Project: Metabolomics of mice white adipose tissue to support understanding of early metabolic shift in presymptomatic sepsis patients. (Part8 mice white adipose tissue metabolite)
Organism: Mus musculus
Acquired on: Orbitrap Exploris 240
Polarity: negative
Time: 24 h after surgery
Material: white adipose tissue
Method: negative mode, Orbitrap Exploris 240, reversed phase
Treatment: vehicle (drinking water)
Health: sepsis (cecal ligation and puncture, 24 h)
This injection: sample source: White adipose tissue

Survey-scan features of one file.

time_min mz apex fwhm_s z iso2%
1.48 267.908 5.7e4 6 - -
1.48 266.088 5.0e4 3 - -
1.48 348.941 4.2e4 3 - -
1.48 259.876 3.9e4 5 - -
1.48 247.850 3.7e4 5 - -
1.49 257.879 6.9e4 5 - -
1.49 212.882 4.2e4 9 - -
1.49 249.847 3.2e4 4 - -
1.50 565.048 1.3e5 5 1 -
1.50 237.934 1.1e5 3 - -
1.50 247.962 4.5e4 3 - -
1.51 187.873 1.8e5 8 - -
1.51 228.846 1.4e5 3 - -
1.51 189.870 1.2e5 9 - -
1.51 213.873 1.1e5 8 - -
1.51 220.814 6.2e4 9 - -
1.51 218.817 5.9e4 9 - -
1.51 283.856 5.7e4 9 - -
1.51 145.881 5.2e4 8 - -
1.51 273.827 3.7e4 7 - -
1.51 191.867 3.2e4 8 - -
1.51 193.877 3.1e4 16 - -
1.52 445.053 1.8e5 2 - -
1.52 238.875 1.4e5 3 - -
1.52 148.879 9.6e4 3 - -
1.52 230.843 8.8e4 7 - -
1.52 153.913 8.7e4 9 - -
1.52 178.880 5.9e4 5 - -
1.52 240.872 5.4e4 5 - -
1.52 210.879 5.1e4 3 - -
1.52 347.911 4.5e4 9 - -
1.52 220.909 4.3e4 3 - -
1.52 155.909 4.2e4 9 - -
1.53 307.984 1.9e5 4 - -
1.53 321.015 1.6e5 3 - -
1.53 312.983 1.1e5 3 - -
1.53 260.072 8.3e4 3 - -
1.53 285.094 3.9e4 3 - -
1.53 302.055 3.6e4 3 - -
1.54 233.930 1.7e5 4 - -
1.54 170.941 1.7e5 50 - -
1.54 232.931 1.6e5 3 - -
1.54 188.942 1.4e5 3 1 -
1.54 274.985 1.4e5 3 - -
1.54 180.973 1.3e5 40 - -
1.54 101.941 1.2e5 35 - -
1.54 229.987 1.1e5 3 - -
1.54 162.893 1.1e5 3 - -
1.54 243.027 1.1e5 2 - -
1.54 160.893 8.2e4 3 - -
1.54 160.061 8.1e4 4 - -
1.54 229.937 7.6e4 3 - -
1.54 159.894 7.4e4 3 - -
1.54 143.952 6.6e4 3 - -
1.54 479.000 6.4e4 3 - -
1.54 156.895 6.4e4 3 - -
1.54 196.941 6.0e4 29 - -
1.54 157.931 6.0e4 3 - -
1.54 158.893 6.0e4 3 - -
1.54 175.942 5.9e4 3 - -
1.54 190.888 5.6e4 3 - -
1.54 185.947 5.3e4 5 - -
1.54 277.937 4.8e4 7 - -
1.54 161.894 4.4e4 3 - -
1.54 164.895 4.2e4 5 - -
1.54 189.940 4.1e4 3 - -
1.54 186.934 3.7e4 3 - -
1.54 299.098 3.6e4 3 - -
1.54 141.936 3.2e4 3 - -
1.56 71.014 1.4e5 3 - -
1.56 208.986 1.3e5 3 - -
1.56 365.036 1.0e5 2 - -
1.56 85.029 9.8e4 3 - -
1.56 297.874 8.0e4 3 - -
1.56 162.983 7.4e4 8 - -
1.56 355.009 5.0e4 3 - -
1.56 210.983 4.2e4 3 - -
1.56 299.871 4.0e4 3 - -
1.57 289.937 2.0e5 4 - -
1.57 335.942 1.3e5 4 - -
1.57 281.905 1.1e5 3 - -
1.57 353.858 1.1e5 5 - -
1.57 319.878 9.0e4 4 - -
1.57 471.935 8.4e4 2 - -
1.57 435.958 7.6e4 2 - -
1.57 313.889 6.2e4 3 - -
1.57 338.891 5.8e4 4 - -
1.57 178.884 5.5e4 3 - -
1.57 306.989 5.3e4 3 - -
1.57 435.867 4.5e4 3 - -
1.57 272.934 4.3e4 3 - -
1.57 262.905 4.1e4 3 - -
1.57 188.913 3.9e4 3 - -
1.57 214.861 3.4e4 3 - -
1.57 290.088 3.2e4 3 - -
1.58 351.861 1.0e5 3 - -
1.58 355.855 3.1e4 3 - -
1.59 166.018 1.7e5 3 - -
1.60 133.014 2.0e5 4 - -
1.61 606.075 1.2e5 6 1 -
1.61 215.905 7.2e4 13 - -
1.61 125.018 3.2e4 3 - -
1.63 221.842 1.8e5 31 - -
1.63 257.819 1.6e5 12 - -
1.63 255.822 1.5e5 31 - -
1.63 199.805 1.3e5 14 - -
1.63 123.878 1.0e5 8 - -
1.63 217.902 4.7e4 13 - -
1.66 317.937 4.5e4 3 - -
1.69 102.934 7.7e4 8 - -
1.70 199.899 1.5e5 29 - -
1.70 157.863 5.5e4 15 - -
1.70 125.899 5.4e4 29 - -
1.70 285.853 5.4e4 12 - -
1.70 171.879 4.7e4 27 - -
1.71 100.934 1.7e5 7 - -
1.71 165.844 1.2e5 14 - -
1.71 148.879 8.8e4 29 - -
1.71 203.844 5.7e4 13 - -
1.71 85.947 5.5e4 8 - -
1.71 220.909 4.6e4 29 - -
1.71 155.910 4.5e4 28 - -
1.72 129.936 1.6e5 11 - -
1.72 189.870 1.5e5 19 - -
1.72 111.020 1.3e5 4 - -
1.72 155.010 1.1e5 4 - -
1.72 289.904 1.1e5 4 - -
1.72 279.875 9.0e4 4 - -
1.72 293.885 8.6e4 27 - -
1.72 299.932 8.4e4 4 - -
1.72 119.908 5.6e4 5 - -
1.72 281.872 5.5e4 4 - -
1.72 315.864 4.3e4 30 - -
1.72 159.860 3.8e4 13 - -
1.72 267.887 3.3e4 10 - -
1.72 291.900 3.1e4 4 - -
1.74 169.907 5.1e4 27 - -
1.75 223.902 1.2e5 28 - -
1.77 123.902 1.6e5 29 - -
1.77 163.941 1.6e5 30 - -
1.77 179.936 9.9e4 31 - -
1.77 133.907 9.1e4 29 - -
1.77 143.935 8.4e4 30 - -
1.77 248.904 7.6e4 27 - -
1.77 91.912 7.5e4 29 - -
1.77 303.913 5.5e4 28 - -
1.77 141.912 5.2e4 29 - -
1.77 463.794 4.8e4 29 - -
1.77 103.920 4.2e4 30 - -
1.77 136.902 4.1e4 20 - -
1.77 126.874 3.9e4 17 - -
1.80 254.982 5.4e4 3 - -
1.80 656.715 5.3e4 26 - -
1.80 453.787 4.8e4 30 - -
1.80 461.795 4.6e4 27 - -
1.81 322.045 1.5e5 3 - -
1.81 189.858 6.1e4 11 - -
1.81 98.907 4.3e4 14 - -
1.81 297.827 3.8e4 19 - -
1.82 260.994 1.4e5 3 - -
1.82 134.988 9.8e4 38 - -
1.82 328.982 4.6e4 3 - -
1.82 207.976 4.6e4 41 - -
1.82 250.965 4.5e4 3 - -
1.82 240.936 4.4e4 3 - -
1.82 158.908 4.2e4 22 - -
1.82 582.866 3.3e4 3 - -
1.82 419.933 3.2e4 3 - -
1.83 180.900 1.7e5 31 - -
1.83 183.848 9.1e4 11 - -
1.83 465.787 7.6e4 30 - -
1.83 238.858 5.2e4 6 - -
1.83 262.002 5.2e4 3 - -
1.83 185.845 4.6e4 12 - -
1.83 496.790 4.2e4 34 - -
1.83 138.860 3.5e4 14 - -
1.83 240.855 3.3e4 11 - -
1.83 92.920 3.3e4 5 - -
1.83 149.887 3.1e4 11 - -
1.84 336.859 1.4e5 27 - -
1.84 128.878 1.0e5 11 - -
1.84 511.793 8.8e4 30 - -
1.84 187.861 8.1e4 10 - -
1.84 257.914 6.2e4 37 - -
1.84 326.830 6.2e4 14 - -
1.84 334.838 5.8e4 13 1 45
1.84 182.897 5.4e4 27 - -
1.84 494.790 5.3e4 31 - -
1.84 197.890 4.5e4 11 - -
1.84 138.907 4.2e4 11 - -
1.84 210.884 4.1e4 13 - -
1.84 153.900 4.0e4 12 - -
1.84 246.965 3.8e4 36 - -
1.84 193.877 3.5e4 12 - -
1.84 248.887 3.5e4 11 - -
1.84 210.950 3.4e4 20 - -
1.85 344.866 7.0e4 39 1 -
1.86 665.215 6.5e4 3 - -
1.86 711.220 6.4e4 3 - -
1.88 352.854 6.5e4 28 - -
